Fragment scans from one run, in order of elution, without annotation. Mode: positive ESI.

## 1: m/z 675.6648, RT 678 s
675.6598 / 13 | 658.6379 / 3 | 640.6274 / 100 | 360.3528 / 15.

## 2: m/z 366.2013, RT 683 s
366.2000 / 31 | 347.9618 / 4 | 331.9601 / 10 | 305.9853 / 5 | 305.9440 / 6 | 283.1873 / 2 | 280.9283 / 5 | 279.0927 / 100 | 263.0148 / 7 | 261.9995 / 10 | 244.8895 / 3 | 204.0553 / 6 | 203.0450 / 6 | 201.9006 / 3 | 201.0390 / 9 | 173.0500 / 3 | 102.1282 / 2 | 88.1130 / 41.

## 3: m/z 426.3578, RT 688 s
426.3586 / 100 | 288.9321 / 3 | 102.1330 / 10 | 100.1140 / 23 | 88.1136 / 47.

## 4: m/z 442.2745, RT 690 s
381.9304 / 59 | 359.9587 / 14 | 357.1512 / 100 | 313.1305 / 53 | 104.9898 / 15 | 102.1289 / 76 | 88.1143 / 46.

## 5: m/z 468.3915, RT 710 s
468.3859 / 100 | 451.3591 / 4 | 283.1728 / 27 | 133.0853 / 4 | 102.1262 / 1 | 88.1125 / 2.

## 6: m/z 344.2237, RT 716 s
344.2285 / 7 | 327.1961 / 11 | 327.0778 / 100 | 327.0085 / 97 | 283.9547 / 4 | 283.9114 / 2 | 265.9575 / 5 | 264.9502 / 2 | 258.9905 / 4 | 251.0447 / 6 | 250.9991 / 37 | 215.0219 / 5 | 174.9923 / 34 | 153.0674 / 5 | 152.0608 / 5 | 98.9842 / 49 | 89.0663 / 2 | 88.1125 / 4.

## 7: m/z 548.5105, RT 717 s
531.4788 / 36 | 531.3828 / 4 | 531.3193 / 6 | 531.2535 / 8 | 530.8184 / 6 | 489.2514 / 47 | 488.2784 / 6 | 488.2526 / 4 | 488.2332 / 4 | 488.1911 / 6 | 475.4170 / 87 | 468.3922 / 4 | 466.2152 / 5 | 465.1928 / 6 | 428.1761 / 7 | 419.3532 / 100 | 385.2596 / 5 | 377.1236 / 7 | 317.1057 / 24 | 313.2488 / 8 | 273.1227 / 4 | 205.1358 / 2 | 205.1216 / 7 | 204.9818 / 2 | 201.1023 / 5 | 167.9964 / 3 | 167.0821 / 13 | 167.0676 / 14 | 163.1120 / 10 | 149.0601 / 47 | 107.0516 / 20 | 102.1293 / 15 | 88.1115 / 20 | 74.1005 / 2.

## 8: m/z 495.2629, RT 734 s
495.2647 / 19 | 413.2664 / 100 | 374.9289 / 4 | 301.1404 / 2 | 102.1262 / 3.

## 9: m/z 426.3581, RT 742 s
426.3605 / 100 | 366.0520 / 3 | 354.8779 / 8 | 348.9814 / 3 | 341.1227 / 11 | 339.2340 / 8 | 339.1977 / 8 | 339.1561 / 8 | 336.8643 / 45 | 324.1549 / 11 | 302.9911 / 5 | 296.9191 / 19 | 288.9307 / 13 | 261.9252 / 7 | 260.9097 / 7 | 245.9204 / 7 | 244.9199 / 9 | 155.9639 / 4 | 102.1233 / 6 | 100.1156 / 31 | 88.1129 / 56.

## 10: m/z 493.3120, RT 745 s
493.3144 / 92 | 103.1315 / 26 | 102.1286 / 100.

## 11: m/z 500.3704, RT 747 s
483.4069 / 9 | 440.0108 / 9 | 415.1418 / 25 | 379.9467 / 16 | 374.9674 / 100 | 357.1496 / 8 | 318.9237 / 29 | 291.9977 / 28 | 102.1312 / 33 | 88.1165 / 47 | 59.0625 / 13.

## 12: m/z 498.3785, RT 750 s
498.3800 / 100 | 463.1222 / 9 | 416.2781 / 3 | 413.2685 / 72 | 403.0198 / 4 | 372.9707 / 54 | 344.9442 / 13 | 88.1131 / 20.

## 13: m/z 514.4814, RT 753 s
413.2696 / 49 | 88.1131 / 100.

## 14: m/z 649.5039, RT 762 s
649.5122 / 36 | 562.4009 / 100 | 259.0994 / 3 | 88.1129 / 14.

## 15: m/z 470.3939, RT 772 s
385.1814 / 29 | 102.1280 / 3 | 88.1127 / 100 | 59.0632 / 15.

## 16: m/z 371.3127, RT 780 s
371.3148 / 39 | 355.0671 / 9 | 354.3680 / 68 | 354.2604 / 17 | 353.2662 / 9 | 311.1431 / 100 | 310.9738 / 72 | 310.9465 / 16 | 310.9054 / 24 | 289.1285 / 69 | 289.0258 / 23 | 289.0006 / 15 | 266.9945 / 67 | 259.1825 / 7 | 251.9689 / 7 | 251.0277 / 57 | 250.9327 / 22 | 250.8567 / 7 | 244.9853 / 7 | 241.1861 / 28 | 239.0777 / 14 | 206.9946 / 20 | 177.1093 / 30 | 147.0724 / 16 | 129.0585 / 59 | 107.9700 / 26 | 105.0339 / 37 | 102.1308 / 14 | 101.0625 / 62 | 98.9748 / 5 | 88.1166 / 57 | 84.0791 / 8 | 59.0604 / 47.

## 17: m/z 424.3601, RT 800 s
407.3557 / 22 | 407.3319 / 37 | 405.9383 / 18 | 366.1025 / 25 | 364.1505 / 12 | 364.0220 / 4 | 364.0005 / 4 | 363.9789 / 4 | 339.1692 / 20 | 339.1544 / 100 | 337.2398 / 36 | 323.1741 / 4 | 320.9469 / 12 | 320.0300 / 17 | 304.0354 / 19 | 304.0276 / 36 | 303.9788 / 11 | 303.9653 / 4 | 285.9449 / 18 | 262.9749 / 21 | 259.9705 / 54 | 243.9590 / 15 | 239.1481 / 50 | 225.9296 / 7 | 217.9294 / 6 | 183.1053 / 9 | 180.9839 / 3 | 168.0691 / 11 | 154.0945 / 11 | 149.0227 / 13 | 133.0891 / 13 | 88.1143 / 39.

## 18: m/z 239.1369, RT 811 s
197.0926 / 46 | 180.9784 / 66 | 163.0753 / 100 | 105.0364 / 20 | 88.1106 / 18 | 84.0823 / 36 | 80.9542 / 6 | 80.9466 / 6 | 77.0424 / 23.

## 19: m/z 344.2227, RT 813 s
327.2006 / 21 | 327.0783 / 100 | 327.0083 / 82 | 326.9754 / 3 | 326.0463 / 3 | 283.9747 / 9 | 258.9912 / 3 | 251.0493 / 10 | 251.0014 / 39 | 233.0425 / 5 | 229.1022 / 2 | 215.0271 / 3 | 179.9968 / 2 | 174.9917 / 42 | 152.0636 / 7 | 151.0547 / 2 | 133.0871 / 3 | 98.9842 / 54 | 89.0619 / 4 | 88.1140 / 2 | 80.9730 / 4.

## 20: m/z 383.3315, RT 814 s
383.3319 / 100 | 366.3092 / 1 | 339.0165 / 3 | 338.9906 / 2 | 325.2860 / 2 | 325.1295 / 2 | 323.2269 / 6 | 323.0891 / 4 | 323.0212 / 3 | 322.9925 / 9 | 322.9702 / 2 | 322.9337 / 4 | 301.2130 / 3 | 301.1393 / 5 | 296.9561 / 2 | 282.1448 / 1 | 279.0948 / 1 | 271.1683 / 2 | 271.1523 / 2 | 263.0438 / 1 | 263.0078 / 3 | 262.9300 / 2 | 262.1004 / 3 | 260.9790 / 2 | 257.0963 / 1 | 256.9696 / 3 | 254.1516 / 1 | 224.1869 / 1 | 214.9568 / 2 | 183.1118 / 1 | 159.0311 / 2 | 145.0950 / 1 | 121.0619 / 2 | 102.1255 / 2 | 88.1149 / 4 | 57.0728 / 2.

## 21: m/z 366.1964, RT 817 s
366.1998 / 43 | 314.9287 / 8 | 279.0919 / 100 | 201.0519 / 5 | 88.1135 / 50.

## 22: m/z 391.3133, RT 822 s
279.1596 / 8 | 261.1490 / 2 | 167.0338 / 12 | 149.0234 / 100 | 121.0290 / 2 | 113.1329 / 2 | 71.0874 / 3.

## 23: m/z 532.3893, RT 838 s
532.3828 / 100 | 515.4109 / 84 | 515.3569 / 17 | 515.3375 / 6 | 403.2307 / 6 | 329.2151 / 25 | 277.2145 / 4 | 143.0166 / 15 | 133.0871 / 2.

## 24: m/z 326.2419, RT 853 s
309.1520 / 14 | 307.9087 / 4 | 281.1131 / 7 | 266.1886 / 30 | 266.1523 / 10 | 265.9897 / 48 | 265.9606 / 69 | 256.9559 / 3 | 241.1050 / 13 | 240.9636 / 10 | 240.9275 / 32 | 225.1229 / 25 | 223.9882 / 12 | 222.0364 / 6 | 221.9324 / 9 | 163.9509 / 8 | 107.9667 / 34 | 104.9918 / 18 | 102.1309 / 2 | 88.1136 / 100 | 87.0454 / 15 | 73.0302 / 4 | 59.0502 / 5.

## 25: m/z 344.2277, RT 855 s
344.2279 / 15 | 327.2046 / 13 | 327.0777 / 100 | 327.0085 / 96 | 283.9659 / 4 | 283.9385 / 4 | 283.9052 / 2 | 265.9516 / 2 | 258.9882 / 2 | 251.0494 / 6 | 250.9988 / 43 | 233.0310 / 7 | 228.0913 / 3 | 215.0261 / 5 | 174.9911 / 31 | 153.0699 / 4 | 152.0613 / 5 | 133.0833 / 3 | 98.9851 / 43.

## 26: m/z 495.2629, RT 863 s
495.2659 / 33 | 434.9488 / 4 | 413.2653 / 100 | 374.9423 / 10 | 301.1421 / 6 | 102.1284 / 3.

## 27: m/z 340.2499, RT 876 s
340.2493 / 100 | 323.1912 / 3 | 323.1638 / 3 | 279.9330 / 4 | 220.9164 / 2 | 219.8631 / 2 | 211.0959 / 29 | 159.9996 / 1 | 159.9086 / 3 | 158.9956 / 3 | 118.9700 / 1 | 102.1280 / 8 | 98.9775 / 5 | 88.1150 / 4 | 73.0298 / 4 | 57.0734 / 4.

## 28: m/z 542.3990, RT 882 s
542.4034 / 100 | 525.3404 / 5 | 507.3355 / 24 | 225.0089 / 11 | 88.1122 / 12.

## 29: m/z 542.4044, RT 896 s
542.4005 / 100 | 507.3299 / 15 | 222.9965 / 2 | 88.1125 / 9.

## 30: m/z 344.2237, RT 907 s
327.2043 / 11 | 327.0776 / 100 | 327.0085 / 84 | 250.9998 / 36 | 215.0233 / 7 | 174.9920 / 32 | 153.0680 / 3 | 152.0627 / 3 | 98.9850 / 42 | 88.1150 / 2.

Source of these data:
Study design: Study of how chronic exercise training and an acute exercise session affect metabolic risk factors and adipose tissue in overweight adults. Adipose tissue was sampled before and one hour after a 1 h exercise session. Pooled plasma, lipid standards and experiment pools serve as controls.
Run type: standard
Method: QTOF positive mode
Material: lipid standards
Data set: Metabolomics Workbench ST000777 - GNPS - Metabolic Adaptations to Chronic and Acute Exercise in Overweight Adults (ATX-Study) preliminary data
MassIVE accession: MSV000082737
